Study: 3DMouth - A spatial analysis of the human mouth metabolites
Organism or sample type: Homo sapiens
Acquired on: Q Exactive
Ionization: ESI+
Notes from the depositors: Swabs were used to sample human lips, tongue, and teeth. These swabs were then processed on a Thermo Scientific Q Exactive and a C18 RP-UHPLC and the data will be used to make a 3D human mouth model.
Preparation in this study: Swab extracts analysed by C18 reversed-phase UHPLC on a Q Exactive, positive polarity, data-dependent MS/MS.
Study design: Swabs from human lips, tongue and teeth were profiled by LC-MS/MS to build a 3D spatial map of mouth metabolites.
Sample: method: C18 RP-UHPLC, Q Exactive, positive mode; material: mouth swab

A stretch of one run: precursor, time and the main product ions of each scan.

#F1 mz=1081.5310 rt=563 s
vs [over 50%]: 103.0758 1081.5249
s [15 to 50%]: 147.1015 255.2317
m [4 to 15%]: 309.2784 89.0602 147.0471 95.0174 104.0789 133.0864 225.0466

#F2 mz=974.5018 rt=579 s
vs [over 50%]: 103.0757
s [15 to 50%]: 147.1014 239.0948
m [4 to 15%]: 299.0613 89.0602 147.0471 167.0554 91.0578 133.0859 104.0791 87.0445 225.0424 191.0734 95.0163

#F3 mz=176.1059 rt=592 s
vs [over 50%]: 135.0791 176.1057 134.0713
s [15 to 50%]: 82.0531 95.0608 94.0530
m [4 to 15%]: 108.0685 136.0857 161.0820 93.0452 120.0557 153.0895 122.0714 136.0740 83.0609

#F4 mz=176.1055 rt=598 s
vs [over 50%]: 135.0791 134.0713 176.1058
s [15 to 50%]: 82.0531 95.0608 94.0530
m [4 to 15%]: 136.0863 108.0685 93.0452 161.0821 153.0896 136.0744 120.0558 122.0715 110.0716 149.0824 83.0610 97.0765 109.0766 137.0822

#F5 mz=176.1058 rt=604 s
vs [over 50%]: 135.0791 176.1057 134.0713
s [15 to 50%]: 82.0531 95.0608 94.0530
m [4 to 15%]: 136.0858 108.0685 161.0820 93.0452 120.0558 153.0896 122.0714 136.0742 83.0610 110.0716 149.0823 137.0821

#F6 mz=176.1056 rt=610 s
vs [over 50%]: 135.0791 176.1058 134.0713
s [15 to 50%]: 82.0531 95.0608
m [4 to 15%]: 94.0530 136.0860 93.0452 108.0685 153.0895 161.0820 120.0558 122.0715 136.0742 137.0821 110.0716 149.0823 83.0609

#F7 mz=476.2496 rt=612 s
vs [over 50%]: 200.2373 155.0703 433.2065
s [15 to 50%]: 173.0811 201.2408 434.2087
m [4 to 15%]: 217.1102 111.0455 389.1876 156.0748

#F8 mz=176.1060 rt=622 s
vs [over 50%]: 135.0791 176.1058 134.0713
s [15 to 50%]: 82.0531 95.0608 94.0530
m [4 to 15%]: 136.0858 108.0685 93.0452 161.0819 153.0895 136.0742 120.0557 122.0714 137.0821 149.0821 83.0610 110.0716 97.0765

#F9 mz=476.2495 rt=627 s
vs [over 50%]: 200.2372 155.0702 433.2062
s [15 to 50%]: 434.2104 173.0810 201.2411
m [4 to 15%]: 217.1105 389.1880 111.0455 156.0746

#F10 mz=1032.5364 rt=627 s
vs [over 50%]: 103.0757
s [15 to 50%]: 147.1015
m [4 to 15%]: 89.0602 299.0610 95.0164 147.0471 225.0431 133.0859 104.0802 91.0579

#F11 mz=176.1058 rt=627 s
vs [over 50%]: 135.0791 134.0713 176.1058
s [15 to 50%]: 82.0531 95.0608 94.0530 136.0861
m [4 to 15%]: 161.0820 108.0685 93.0452 122.0714 136.0741 120.0558 153.0896 137.0821 149.0822 110.0715 97.0765 83.0609 109.0766 148.0867 108.0564 107.0607

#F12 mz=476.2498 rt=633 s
vs [over 50%]: 200.2371 155.0702 433.2067
s [15 to 50%]: 201.2412 217.1070 434.2089 173.0809
m [4 to 15%]: 389.1891 111.0453 156.0753

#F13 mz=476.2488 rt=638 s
vs [over 50%]: 200.2371 155.0701 433.2065
s [15 to 50%]: 434.2101 173.0806 201.2407
m [4 to 15%]: 217.1102 111.0455 389.1853 85.0772

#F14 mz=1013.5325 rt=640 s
vs [over 50%]: 103.0757
s [15 to 50%]: 147.1015
m [4 to 15%]: 89.0602 104.0791 147.0470 225.0465 95.0173 133.0876 87.0445 91.0578 299.0620

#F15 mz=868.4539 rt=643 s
vs [over 50%]: 103.0757
s [15 to 50%]: 147.1016
m [4 to 15%]: 89.0602 95.0163 104.0803 147.0471 133.0876 225.0461 299.0615 87.0455

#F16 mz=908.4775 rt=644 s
vs [over 50%]: 103.0757
s [15 to 50%]: 147.1015
m [4 to 15%]: 89.0602 147.0470 225.0463 95.0174 91.0577 299.0616 104.0803 133.0877 87.0454

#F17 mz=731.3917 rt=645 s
vs [over 50%]: 103.0757
s [15 to 50%]: 147.1034
m [4 to 15%]: 89.0601 147.0473 95.0165 225.0463 299.0666 91.0587 133.0878 104.0803 167.0567

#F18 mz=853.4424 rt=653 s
vs [over 50%]: 103.0757
s [15 to 50%]: 270.3158 147.1032
m [4 to 15%]: 95.0171 271.3213 611.0924 87.0451 753.6835 225.0448 89.0610 147.0480

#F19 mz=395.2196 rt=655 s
vs [over 50%]: 331.1774 189.0057 174.9902 349.1874 173.0109 177.0080 116.9721
s [15 to 50%]: 130.1591 330.8189 367.1987 158.9951 187.0269 116.9848 203.0216 351.1838 191.0239 350.1914 334.8167 332.8210 332.1853 313.1725 333.1794 131.0018 185.0133 181.0546 261.8990 118.9689 145.0177 191.0040 143.0018 176.9886 115.9656 199.0293 209.0858 170.9972 350.7866

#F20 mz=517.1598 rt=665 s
vs [over 50%]: 517.1591 251.0800
s [15 to 50%]: 273.0690 361.1228 163.0291
m [4 to 15%]: 232.9292 252.0881 255.0569 489.1759 181.0402 435.4360 321.0849 121.0453 291.0781

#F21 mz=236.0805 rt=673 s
vs [over 50%]: 213.9225
s [15 to 50%]: 236.0804 155.0702 201.9225 183.9149 203.9383 231.9329 169.9328
m [4 to 15%]: 163.0278 214.0886 219.9369 193.0975 173.0811 214.9267 111.0456 181.0404 185.9304 155.9766 113.9653

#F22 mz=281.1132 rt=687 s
vs [over 50%]: 219.0763
s [15 to 50%]: 231.8994 237.0869 107.0706 89.0602 259.8986 193.1000 208.8836 236.8823 253.8853 226.8946
m [4 to 15%]: 175.0507 220.0833 241.8870 147.0572 213.8901 113.9648 238.0936 149.0726 218.8697

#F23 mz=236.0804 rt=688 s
vs [over 50%]: 213.9225
s [15 to 50%]: 201.9225 183.9120 203.9384 169.9329 236.0802
m [4 to 15%]: 231.9334 155.0724 219.9333 214.9263 185.9304 163.0280 214.0891 193.1002 213.8937

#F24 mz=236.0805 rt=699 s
vs [over 50%]: 213.9225
s [15 to 50%]: 201.9225 183.9120 203.9382 169.9327 236.0803 231.9332
m [4 to 15%]: 155.0702 219.9334 214.9228 163.0300 185.9278 214.0889 193.0977

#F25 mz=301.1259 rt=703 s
vs [over 50%]: 301.1258
s [15 to 50%]: 251.8854 224.8986
m [4 to 15%]: 277.8664 254.8521 256.8528 272.8625 195.8979 267.9009 155.0719 206.8897 235.8740 279.1674 268.8983
w [up to 4%]: 179.8713 168.8827 162.1635 208.1489

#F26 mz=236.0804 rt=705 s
vs [over 50%]: 213.9226
s [15 to 50%]: 201.9227 203.9384 236.0803 183.9121 231.9333 169.9328
m [4 to 15%]: 155.0703 219.9334 214.9264 163.0276 214.0855 185.9305

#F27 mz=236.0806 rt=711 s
vs [over 50%]: 213.9225
s [15 to 50%]: 201.9226 169.9329 236.0805 183.9122 203.9385 231.9329 155.0702
m [4 to 15%]: 219.9333 214.0889 163.0278 214.9269 185.9305 173.0807

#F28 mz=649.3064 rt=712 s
vs [over 50%]: 155.0724
s [15 to 50%]: 217.1100 173.0834
m [4 to 15%]: 649.3159 111.0453 156.0744 354.6712
